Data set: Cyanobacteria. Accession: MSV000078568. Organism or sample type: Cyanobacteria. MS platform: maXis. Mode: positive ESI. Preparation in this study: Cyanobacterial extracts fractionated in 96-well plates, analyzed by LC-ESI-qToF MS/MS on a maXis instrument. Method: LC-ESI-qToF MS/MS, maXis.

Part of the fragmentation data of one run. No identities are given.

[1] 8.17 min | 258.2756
strong (>30%): 119.0891 136.0366 189.1697 196.0578 207.1821 220.1284 224.9527 231.0165 232.9230 234.1348 235.1272 236.9924 256.2619 256.3011

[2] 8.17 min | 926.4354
strong (>30%): 922.0089 923.0108
medium (5-30%): 226.9480 411.9495 508.2226 551.6306 677.9788 789.9899 924.0106 926.4434
weak (<5%): 359.1711 566.9594 728.7148 791.0059

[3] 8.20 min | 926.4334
strong (>30%): 922.0109 923.0106
medium (5-30%): 531.1597 789.9908 790.9904 880.4479 924.0077 926.4370
weak (<5%): 132.9876 247.9433 553.2464 657.3250 677.9717 697.0110

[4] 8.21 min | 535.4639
strong (>30%): 535.4685
medium (5-30%): 207.1306 233.1175 262.9485 314.0839 331.1583 345.2334 356.9457 413.2150 474.3635 498.4804 511.5303 513.3098 533.3358

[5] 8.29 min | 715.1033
strong (>30%): 713.1101 715.1075
medium (5-30%): 147.1165 553.2579 554.2587 633.1810 634.1917 635.1868 636.1778
weak (<5%): 129.0717 181.1115 226.9492 378.9197 552.8090

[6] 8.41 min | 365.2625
strong (>30%): 263.1611 365.2657
medium (5-30%): 110.0332 149.0931 222.1573 223.1552 235.1279 237.1431 251.1593 252.1681 264.1651 264.2085 291.1894 347.2552

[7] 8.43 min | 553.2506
strong (>30%): 553.2552
medium (5-30%): 117.9560 187.0815 471.1222 528.5036 550.3084 551.3605
weak (<5%): 209.0856 226.9479 271.0714 294.1992 383.2709 458.4867 485.2485

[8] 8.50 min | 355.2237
strong (>30%): 355.2248
medium (5-30%): 169.2001 213.1075 229.1266 268.1272 275.1727 277.1504 288.9220 289.1484 293.2625 311.1630 321.0840 332.3106 335.2994

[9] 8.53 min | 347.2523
strong (>30%): 347.2551
medium (5-30%): 153.1219 160.0848 175.1461 188.1337 197.0204 223.0969 235.1302 279.1088 283.2066 303.0824 324.1516 345.1445 345.2393

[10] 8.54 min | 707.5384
strong (>30%): 235.1305 365.2657
medium (5-30%): 162.0979 204.1056 226.9466 234.1217 236.1337 237.1333 346.8214 347.2492 366.2704 367.2709 368.2801 583.6276

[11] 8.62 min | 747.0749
strong (>30%): 745.0826 747.0801
medium (5-30%): 167.0945 271.1268 347.2478 351.0585 353.0530 358.7376 398.2790 419.0173 585.2299 665.1467 666.1688 667.1584

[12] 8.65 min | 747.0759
strong (>30%): 745.0837 747.0815
medium (5-30%): 273.1444 337.0874 351.0535 353.0523 417.0151 419.0105 585.2225 667.1545
weak (<5%): 272.1357 665.1561 666.1577 668.1550

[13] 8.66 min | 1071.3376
strong (>30%): 745.0793 746.0897 747.0818 748.0841 749.0781
medium (5-30%): 348.2549 417.0279 419.0162 459.0580 667.1548 750.0767 751.0737
weak (<5%): 355.0643 531.2697

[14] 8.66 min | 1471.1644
strong (>30%): 745.0814 747.0806 748.0876 749.0791
medium (5-30%): 746.0815 747.2039 750.0732 752.1898
weak (<5%): 226.9496 610.8915 667.1732 751.0746 775.1613 1146.8816

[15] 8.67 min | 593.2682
strong (>30%): 533.2513 593.2739
medium (5-30%): 180.0845 434.1955 461.2338 492.2563 504.2062 505.2199 506.2293 519.2395 534.2630 550.3272 569.3217 575.2633

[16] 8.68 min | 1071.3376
strong (>30%): 745.0817 747.0814 748.0847 749.0768
medium (5-30%): 158.9612 288.9219 337.0803 448.2872 665.1392 701.2574 746.0791 750.0795 752.0862 820.5493

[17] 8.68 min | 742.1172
strong (>30%): 226.9498 351.0536 417.0092 419.0145 665.1593 667.1511
medium (5-30%): 132.9853 153.1219 331.0350 334.8588 352.0556 498.8802 573.2317 671.8386

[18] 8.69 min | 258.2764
strong (>30%): 258.2786
medium (5-30%): 154.9447 158.1168 172.9066 178.9885 218.1604 221.8798 239.1941 247.1541 256.0717 256.2620 256.3031

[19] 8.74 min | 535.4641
strong (>30%): 535.4661
medium (5-30%): 121.0606 226.9501 240.9241 270.3316 288.9254 417.2402 419.1913 490.4396 512.3228 516.3804
weak (<5%): 211.0211 529.3566 529.8579

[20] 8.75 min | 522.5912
strong (>30%): 522.5932
medium (5-30%): 237.1395 292.1480 301.1730 348.0048 461.2953 479.2993 483.2426 489.4925 498.9985 504.4120 505.5524 519.3357 520.4431

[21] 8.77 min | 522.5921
strong (>30%): 522.5953
medium (5-30%): 184.8897 206.0721 270.1974 270.2759 437.1822 477.2675 480.3245 480.4858 480.9920 507.5095 520.3395 520.3872 520.8625

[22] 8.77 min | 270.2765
strong (>30%): 270.2774
medium (5-30%): 109.1005 177.1640 191.1428 228.2360 230.8713 253.2136 268.2577

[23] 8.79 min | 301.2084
strong (>30%): 258.2490 301.2099
medium (5-30%): 93.0239 105.1030 189.1669 217.1621 222.2292 240.2395 241.2419 257.2468 259.2505 275.2544 276.2566 299.1317

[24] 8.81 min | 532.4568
strong (>30%): 119.0873 193.0764 268.3033 276.2335 280.1237 404.3626 413.3684 413.8386 422.3426 431.3801 473.1416 515.2529 516.2579 530.5213

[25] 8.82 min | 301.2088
strong (>30%): 258.2484 301.2106
medium (5-30%): 77.0690 93.0681 109.1047 135.0819 162.9047 172.1747 188.1747 202.1882 240.2371 241.2423 257.2498 259.2529

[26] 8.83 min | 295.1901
strong (>30%): 257.2456
medium (5-30%): 125.0919 139.1154 147.1168 151.1435 160.1361 173.1553 189.1642 190.1701 196.2112 226.9529 227.7522 239.2354 275.2578

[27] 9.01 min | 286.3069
strong (>30%): 284.2933 286.3098
weak (<5%): 123.1232 144.1027 155.1107 161.9865 169.0501 185.1187 194.9892 217.0712 217.9459 220.9329 254.1582 268.3019

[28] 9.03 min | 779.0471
strong (>30%): 777.0512 779.0533
medium (5-30%): 271.1310 351.0507 353.0459 369.0623 448.9884 449.9879 450.9858 699.1176 777.1561
weak (<5%): 305.1176 383.0355 419.0099

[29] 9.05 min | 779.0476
strong (>30%): 777.0526 779.0533
medium (5-30%): 226.9510 271.1288 305.1161 351.0529 353.0635 383.0254 385.0247 450.9769 640.7509 699.1243 712.7667 777.4532

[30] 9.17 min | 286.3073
strong (>30%): 286.3103
medium (5-30%): 284.2935
weak (<5%): 94.0634 97.1005 212.2399 220.9274 229.0094 233.0932 237.1303 244.7914 265.8933 268.2957 269.0602 284.2559
